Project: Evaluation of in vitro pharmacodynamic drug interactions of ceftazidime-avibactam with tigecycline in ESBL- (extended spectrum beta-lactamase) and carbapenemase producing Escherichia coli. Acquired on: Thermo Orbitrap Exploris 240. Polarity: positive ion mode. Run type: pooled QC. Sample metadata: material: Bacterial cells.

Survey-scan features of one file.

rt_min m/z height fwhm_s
1.67 464.2384 8.6e5 5
1.67 442.2543 8.6e5 3
1.67 412.2439 7.2e5 4
1.67 327.1911 6.4e5 7
1.67 430.2545 6.2e5 4
1.67 298.1758 6.0e5 7
1.67 501.2914 5.9e5 6
1.67 372.1911 5.9e5 4
1.67 478.2541 5.6e5 6
1.69 360.1913 7.0e6 4
1.69 386.2283 6.7e6 4
1.69 225.1232 6.4e6 4
1.69 247.1109 6.2e6 4
1.69 324.1915 5.9e6 4
1.69 72.0806 5.7e6 5
1.69 183.0915 5.7e6 4
1.69 334.1758 5.4e6 3
1.69 291.1336 4.8e6 4
1.69 211.1075 4.7e6 4
1.69 328.1864 4.5e6 5
1.69 295.1107 4.5e6 3
1.69 390.2020 4.3e6 4
1.69 261.0902 4.2e6 4
1.69 201.1232 3.6e6 5
1.69 485.2597 3.2e6 4
1.69 183.1126 3.2e6 4
1.69 484.2648 3.2e6 3
1.69 298.1183 2.8e6 5
1.69 338.2071 2.6e6 4
1.69 365.1704 2.5e6 4
1.69 618.3127 2.4e6 3
1.69 326.1706 2.4e6 4
1.69 457.2653 2.3e6 3
1.69 370.1969 2.2e6 5
1.69 242.1497 2.1e6 5
1.69 158.1174 2.0e6 5
1.69 602.2843 1.9e6 3
1.69 312.1915 1.9e6 5
1.69 372.2125 1.8e6 4
1.69 600.3958 1.8e6 5
1.69 277.1543 1.8e6 5
1.69 330.2022 1.7e6 4
1.69 296.1965 1.7e6 5
1.69 424.2439 1.7e6 4
1.69 167.0813 1.7e6 5
1.69 570.3489 1.6e6 5
1.69 381.2126 1.5e6 3
1.69 468.2334 1.5e6 3
1.69 378.1479 1.5e6 4
1.69 228.1341 1.4e6 5
1.69 123.0551 1.4e6 5
1.69 346.1760 1.4e6 4
1.69 438.2594 1.4e6 3
1.69 200.1109 1.4e6 9
1.69 351.1911 1.3e6 5
1.69 408.2126 1.3e6 5
1.69 570.3127 1.3e6 4
1.69 329.1704 1.3e6 16
1.69 287.1599 1.1e6 5
1.69 404.2178 1.1e6 5
1.69 337.1754 1.1e6 3
1.69 496.2759 1.0e6 3
1.69 371.2287 1.0e6 5
1.69 352.2227 1.0e6 3
1.69 450.2231 1.0e6 6
1.69 380.1580 9.8e5 4
1.69 158.0810 9.6e5 5
1.69 322.1759 9.0e5 3
1.69 519.2447 8.8e5 4
1.69 182.0810 8.7e5 12
1.69 568.2970 8.5e5 4
1.69 324.2279 8.3e5 4
1.69 367.1852 8.0e5 4
1.69 233.0952 7.5e5 4
1.69 385.2443 7.1e5 12
1.69 249.1230 7.0e5 8
1.69 399.2233 6.9e5 4
1.69 365.2069 6.8e5 5
1.69 273.1267 6.7e5 7
1.69 254.1498 6.7e5 14
1.69 308.1604 6.4e5 3
1.69 378.2013 6.4e5 6
1.69 418.1981 6.4e5 4
1.69 223.1075 6.3e5 4
1.69 299.1599 6.2e5 6
1.69 314.1706 6.0e5 5
1.69 535.3129 6.0e5 4
1.69 305.1704 6.0e5 5
1.69 397.2443 5.4e5 8
1.69 310.1758 5.4e5 5
1.71 412.2227 6.4e6 5
1.71 620.3644 4.3e6 4
1.71 229.1181 2.4e6 11
1.71 443.3226 2.2e6 5
1.71 669.4171 2.0e6 5
1.71 685.4486 2.0e6 4
1.71 572.3647 1.9e6 7
1.71 683.4327 1.9e6 5
1.71 699.4640 1.8e6 5
1.71 455.3224 1.8e6 5
1.71 782.5010 1.6e6 4
1.71 126.0547 1.5e6 5
1.71 60.0443 1.5e6 10
1.71 310.2122 1.2e6 4
1.71 618.3513 1.2e6 4
1.71 657.4171 1.2e6 4
1.71 189.1021 1.2e6 5
1.71 235.1075 1.2e6 5
1.71 364.1838 1.1e6 6
1.71 150.0912 1.1e6 5
1.71 249.1594 1.1e6 3
1.71 187.1076 8.9e5 6
1.71 475.2567 6.3e5 4
1.71 468.2812 5.3e5 7
1.72 489.2736 6.6e6 4
1.72 552.3749 1.5e6 5
1.72 276.1339 1.3e6 5
1.72 482.2969 1.2e6 5
1.72 452.2767 1.0e6 5
1.74 185.0919 4.7e6 5
1.74 686.4882 1.2e6 5
1.74 245.1774 1.1e6 24
1.74 169.1334 7.1e5 8
1.74 330.2293 5.7e5 17
1.75 406.1970 4.2e6 8
1.75 227.1025 4.2e6 7
1.75 382.1395 3.8e6 5
1.75 209.0919 2.9e6 7
1.75 784.5534 1.8e6 18
1.75 655.4378 1.1e6 12
1.75 364.1289 1.0e6 5
1.75 650.3753 9.6e5 6
1.75 589.4356 6.8e5 7
1.75 505.3017 6.4e5 21
1.75 245.1757 6.2e5 20
1.75 303.1547 5.7e5 6
1.75 469.2289 5.2e5 5
1.75 263.1500 5.2e5 6
1.77 768.5217 2.3e6 14
1.77 220.1178 8.3e5 7
1.77 226.1185 7.3e5 4
1.77 175.1075 6.3e5 14
1.77 626.3173 6.1e5 5
1.77 245.1970 5.8e5 13
1.78 385.1966 4.9e6 16
1.78 560.4011 1.5e6 11
1.78 881.6053 1.3e6 7
1.78 369.1654 1.1e6 14
1.78 245.1922 9.4e5 18
1.78 129.0657 8.8e5 5
1.78 245.1792 6.7e5 19
1.78 351.1546 5.6e5 6
1.80 643.4380 1.3e6 14
1.80 629.3742 1.2e6 9
1.80 158.0810 6.4e5 6
1.81 459.2598 1.4e6 25
1.81 192.1018 1.2e6 7
1.81 516.3387 7.8e5 10
1.81 176.0915 7.6e5 6
1.83 88.1119 7.0e6 5
1.83 360.1585 4.7e6 9
1.83 100.0756 4.3e6 27
1.83 272.1603 2.6e6 15
1.83 604.3365 2.2e6 7
1.83 167.1177 8.4e5 12
1.83 350.2065 8.1e5 14
1.83 638.3210 5.3e5 9
1.84 227.0814 1.9e6 6
1.84 602.2846 9.1e5 8
1.86 489.2735 1.7e6 6
1.86 122.0729 1.2e6 6
1.86 179.1177 9.8e5 7
1.86 267.1702 5.9e5 7
1.87 137.1071 2.4e6 6
1.87 101.1072 2.0e6 6
1.87 419.1808 8.3e5 8
1.87 378.1477 7.9e5 7
1.87 352.1322 7.1e5 7
1.87 423.2599 5.3e5 29
1.87 218.1021 5.3e5 16
1.87 541.4063 5.3e5 5
1.89 149.1071 1.2e6 8
1.89 400.2551 9.0e5 7
1.89 756.5219 8.6e5 16
1.89 667.4012 6.2e5 13
1.90 463.2886 2.4e6 14
1.90 323.1387 1.6e6 6
1.90 195.0762 1.3e6 6
1.90 479.2626 1.1e6 17
1.90 212.1028 8.9e5 7
1.90 631.4381 6.6e5 14
1.92 105.0697 4.4e6 6
1.92 122.0963 3.7e6 6
1.92 302.1132 2.4e6 6
1.92 691.4493 9.8e5 8
1.92 507.2418 8.7e5 10
1.94 320.1238 5.5e6 7
1.94 473.2754 2.3e6 12
1.94 782.5373 2.1e6 11
1.94 90.0548 1.9e6 154
1.94 487.3121 1.4e6 9
1.94 378.2383 1.0e6 8
1.94 590.3294 1.0e6 10
1.94 564.3021 7.9e5 7
1.94 251.1578 6.4e5 13
1.94 471.2807 5.6e5 25
1.95 245.1494 4.7e6 14
1.95 227.1025 3.4e6 8
1.95 199.1439 2.7e6 65
1.95 120.0806 1.9e6 5
1.95 510.3280 1.5e6 39
1.95 582.3124 1.0e6 11
1.95 399.2599 1.0e6 43
1.95 492.2895 9.0e5 16
1.95 473.2964 8.8e5 15
1.95 341.1896 7.7e5 15
1.95 251.1410 6.5e5 11
1.95 103.1228 5.3e5 26
1.97 584.3646 4.1e6 8
1.97 175.0864 6.5e5 6
1.97 472.2479 6.5e5 15
1.98 681.4170 8.2e5 11
1.98 201.1596 7.8e5 7
2.00 340.1864 4.2e6 18
2.00 216.1422 6.6e5 20
2.00 198.1316 5.2e5 16
2.01 471.2445 2.2e6 31
2.01 360.2125 1.6e6 83
2.01 87.0996 6.6e5 26
2.03 440.1812 1.6e6 10
2.03 273.1266 1.2e6 10
2.03 251.1421 8.4e5 20
2.03 226.1185 7.7e5 6
2.03 365.2066 5.4e5 17
2.04 120.0806 2.0e6 6
2.04 371.2073 8.7e5 10
2.04 251.1578 7.5e5 17
2.06 659.4694 4.2e6 15
2.06 97.0759 8.0e5 6
2.06 585.4328 5.9e5 9
2.07 594.3965 6.4e6 10
2.07 671.4694 4.3e6 15
2.07 366.2359 3.6e6 12
2.07 719.4691 1.3e6 8
2.07 314.1709 9.4e5 13
2.07 298.1758 8.3e5 13
2.07 326.2434 8.0e5 11
2.07 344.2333 7.0e5 9
2.07 443.2496 7.0e5 14
2.09 588.4322 4.5e6 12
2.09 382.2099 2.7e6 9
2.09 165.1021 1.7e6 7
2.09 323.1388 1.4e6 8
2.09 251.1426 1.0e6 17
2.09 339.1661 8.6e5 14
2.09 725.4562 7.3e5 7
2.09 76.3894 7.0e5 6
2.11 574.4170 4.3e6 10
2.11 709.4822 4.0e6 6
2.11 345.2513 2.9e6 9
2.11 293.1129 2.8e6 6
2.11 622.4164 1.3e6 15
2.11 130.0860 7.4e5 12
2.12 572.4009 6.9e6 12
2.12 185.1647 3.6e6 10
2.12 86.0948 2.2e6 14
2.12 305.1704 7.7e5 18
2.12 247.1109 7.0e5 13
2.12 86.0641 6.7e5 7
2.12 675.4638 6.2e5 10
2.12 606.3868 5.7e5 14
2.14 170.0810 1.3e6 8
2.14 470.2968 1.0e6 51
2.14 269.1857 7.4e5 13
2.15 707.4667 1.4e6 10
2.15 212.1028 1.0e6 7
2.15 231.1617 9.2e5 4
2.15 135.0915 8.9e5 7
2.15 346.1429 6.8e5 17
2.17 228.4185 7.6e5 7
2.17 123.0915 7.0e5 13
2.17 352.1321 5.5e5 10
2.18 211.1440 2.8e6 29
2.18 277.1216 1.4e6 7
2.18 419.1808 1.3e6 8
2.18 279.1337 1.1e6 17
2.18 369.2130 7.5e5 20
2.18 337.1949 7.2e5 31
2.18 445.3016 6.0e5 9
2.18 233.1741 5.5e5 30
2.18 74.0599 5.4e5 20
2.20 392.1812 3.1e6 11
2.20 70.0639 2.7e6 15
2.20 343.2357 2.4e6 9
2.20 364.2204 1.8e6 11
2.20 102.1024 1.4e6 6
2.20 183.1490 1.3e6 13
2.20 658.4568 1.3e6 10
2.20 456.2338 1.1e6 8
2.20 380.1944 1.1e6 13
2.20 705.4512 8.6e5 7
2.23 592.3812 1.2e6 10
2.23 712.4115 7.3e5 11
2.23 342.2561 6.7e5 11
2.23 231.1765 6.6e5 32
2.25 120.0807 3.4e6 14
2.25 657.4537 3.3e6 11
2.25 408.2490 2.1e6 10
2.25 306.1444 1.4e6 11
2.25 649.3433 1.2e6 7
2.25 570.3854 1.2e6 8
2.25 323.1388 1.0e6 6
2.25 374.2283 9.5e5 51
2.25 280.1674 6.8e5 8
2.25 347.1595 5.7e5 13
2.26 289.1543 4.2e6 7
2.26 669.4534 3.5e6 13
2.26 482.2968 1.6e6 10
2.26 342.2274 1.4e6 4
2.26 219.0797 1.1e6 8
2.26 253.1569 8.3e5 27
2.26 229.1469 6.5e5 12
2.26 303.1700 5.3e5 9
2.28 514.3229 1.8e6 55
2.28 271.1650 1.1e6 9
2.28 279.1620 1.0e6 6
2.28 215.1024 9.1e5 16
2.28 171.0763 5.9e5 7
2.28 780.5214 5.3e5 14
2.29 231.1623 1.1e6 22
2.29 410.1707 1.1e6 9
2.29 289.1391 9.4e5 7
2.29 768.5218 8.8e5 9
2.31 259.1286 6.3e5 8
2.31 224.0916 5.4e5 6
2.32 229.1618 6.7e5 26
2.32 253.1537 5.5e5 14
2.35 139.0500 3.1e6 5
2.35 372.1842 1.4e6 20
2.35 377.1452 1.0e6 7
2.35 378.2384 9.3e5 11
2.35 337.2230 7.5e5 27
2.35 331.1496 6.8e5 7
2.35 621.3230 5.6e5 20
2.37 277.1178 2.8e6 13
2.37 300.1550 1.6e6 15
2.37 130.0497 1.4e6 179
2.37 601.3434 1.3e6 20
2.37 449.2730 1.1e6 8
2.37 403.1527 6.0e5 10
2.37 599.3276 5.5e5 15
2.38 505.3014 6.1e6 12
2.38 754.5060 1.7e6 11
2.38 87.0996 7.9e5 20
2.38 677.4337 7.8e5 10
2.38 303.1911 7.8e5 10
2.38 618.3486 5.7e5 11
2.40 553.2283 6.6e5 9
2.42 245.2369 9.1e5 19
2.42 604.3330 8.7e5 7
2.42 521.2961 8.3e5 8
2.42 698.3952 6.5e5 11
2.43 306.1082 1.7e6 7
2.43 288.0975 1.5e6 7
2.43 268.1036 8.7e5 7
2.43 245.2020 8.7e5 7
2.43 374.1707 5.3e5 14
2.45 615.3588 4.6e6 11
2.45 572.4010 3.3e6 9
2.45 550.2863 1.9e6 7
2.45 209.1283 8.5e5 15
2.45 231.1624 7.7e5 8
2.45 153.1021 5.6e5 15
2.46 376.2227 3.3e6 11
2.46 489.3640 1.4e6 8
2.46 61.2969 1.1e6 19
2.46 590.3543 8.0e5 11
2.46 658.3993 7.3e5 18
2.46 525.3751 6.6e5 9
2.48 246.1831 3.8e6 18
2.48 199.1803 2.0e6 19
2.48 358.2082 1.4e6 7
2.48 544.3334 1.3e6 15
2.48 305.1492 1.3e6 7
2.48 537.3750 1.1e6 7
2.48 323.1387 7.3e5 9
2.48 228.4188 6.7e5 20
2.49 245.1716 8.0e5 15
2.49 576.3956 7.6e5 11
2.49 229.1472 5.9e5 20
2.49 479.2970 5.4e5 68
2.49 426.3070 5.3e5 8
2.51 132.1017 6.0e6 21
2.51 657.3960 1.7e6 17
2.51 245.1748 1.3e6 14
2.51 118.1225 1.3e6 11
2.51 574.4170 1.3e6 15
2.51 445.3017 8.2e5 14
2.51 562.3802 5.6e5 20
2.52 461.2729 1.6e6 12
